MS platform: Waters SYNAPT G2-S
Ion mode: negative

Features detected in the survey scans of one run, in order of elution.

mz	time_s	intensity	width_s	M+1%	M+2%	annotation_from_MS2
221.080	318	4.4e3	15	-	-	C10H14NaO4-
174.956	318	4.0e3	85	-	-
447.224	321	5.2e3	16	-	-
407.192	321	4.7e3	16	-	-
145.931	321	2.6e3	85	-	-
239.903	321	1.9e3	82	-	-
409.149	321	1.7e3	15	-	-
405.176	329	9.4e3	17	-	-
273.171	329	3.8e3	17	-	-
112.986	329	2.3e3	77	-	-
427.158	329	2.0e3	17	-	-
285.044	329	1.8e3	17	-	-
199.098	333	9.6e3	25	-	-
221.080	333	6.2e3	25	15	-	C10H14NaO4-
409.187	333	3.4e3	17	-	-
185.118	333	3.2e3	20	-	-
217.017	333	1.7e3	12	-	-
439.161	338	2.5e5	13	19	-	C21H27O10-
543.281	338	9.5e4	17	27	-
461.143	338	5.2e4	17	-	-
339.109	338	4.9e4	21	-	-
611.269	338	1.1e4	21	-	-
445.190	338	5.6e3	21	-	-
383.135	338	2.5e3	20	-	-
451.123	338	2.4e3	21	-	-
407.192	341	1.1e4	17	-	-
401.146	341	4.5e3	34	19	-
369.119	346	1.5e4	25	-	-
163.077	346	3.1e3	12	-	-
155.108	346	2.5e3	45	-	-
437.145	346	1.7e3	20	-	-
347.171	349	1.9e4	17	-	-
365.181	349	5.2e3	25	-	-
385.150	349	5.1e3	24	16	-
383.171	349	4.7e3	17	24	-
385.187	349	3.1e3	25	-	-
415.158	349	3.0e3	15	-	-
317.124	349	2.9e3	29	-	-
245.139	353	4.2e3	29	-	-
477.234	358	1.8e4	17	-	-
449.203	358	8.1e3	20	-	-
345.156	358	7.8e3	24	-	-
409.149	358	3.0e3	17	-	-
259.156	358	3.0e3	29	-	-
243.124	358	2.5e3	24	-	-
445.172	358	2.2e3	46	-	-
471.186	358	2.1e3	17	-	-
388.187	358	2.1e3	24	-	-
435.187	358	2.0e3	20	-	-
541.266	361	1.2e6	17	26	7
609.253	361	7.3e4	22	26	10
407.193	361	1.1e4	25	-	-
413.218	361	1.0e4	17	-	-
477.214	361	6.5e3	21	-	-
445.208	361	5.3e3	20	24	-
642.194	361	2.6e3	25	-	-
503.193	366	1.6e5	17	-	-
439.161	366	9.3e4	12	-	-
201.113	366	1.6e4	17	-	-	C10H17O4-
453.177	366	1.5e4	17	-	-
383.153	366	8.8e3	13	21	-
213.023	366	8.3e3	24	-	-
548.308	366	5.7e3	24	31	-
509.239	366	5.1e3	21	-	-
461.144	366	5.0e3	21	-	-
223.097	366	4.0e3	25	-	-
425.144	366	3.2e3	25	-	-
271.155	366	3.1e3	22	-	-
401.182	366	3.0e3	54	21	-
297.133	366	2.9e3	17	-	-
263.129	366	2.7e3	24	-	-
285.135	366	2.2e3	36	-	-
431.192	370	2.1e4	17	19	-
537.234	370	1.2e4	25	-	-
363.166	370	1.1e4	25	-	-
377.182	370	1.1e4	25	23	-
387.202	370	5.9e3	17	-	-
403.161	370	4.9e3	25	25	-
478.238	370	4.6e3	41	-	-
399.164	370	2.8e3	17	-	-
361.150	370	2.6e3	24	-	-
462.177	375	4.2e4	29	-	-
527.285	375	2.0e4	45	29	-
385.169	375	1.0e4	21	-	-
390.185	375	9.0e3	16	-	-
505.266	375	8.2e3	21	-	-
447.223	375	5.0e3	29	26	-
359.135	375	4.3e3	29	-	-
253.144	375	3.1e3	21	-	-
457.169	375	2.8e3	33	-	-
267.124	375	2.7e3	16	-	-
246.075	375	2.4e3	21	-	-
577.227	375	1.7e3	29	-	-
179.108	375	1.6e3	25	-	-
433.208	378	2.7e5	12	19	-	C20H33O10-
525.270	378	1.4e5	12	25	-
213.113	378	5.1e4	17	-	-
455.190	378	3.6e4	12	22	-
431.228	378	3.1e4	17	22	-
235.095	378	1.0e4	17	-	-
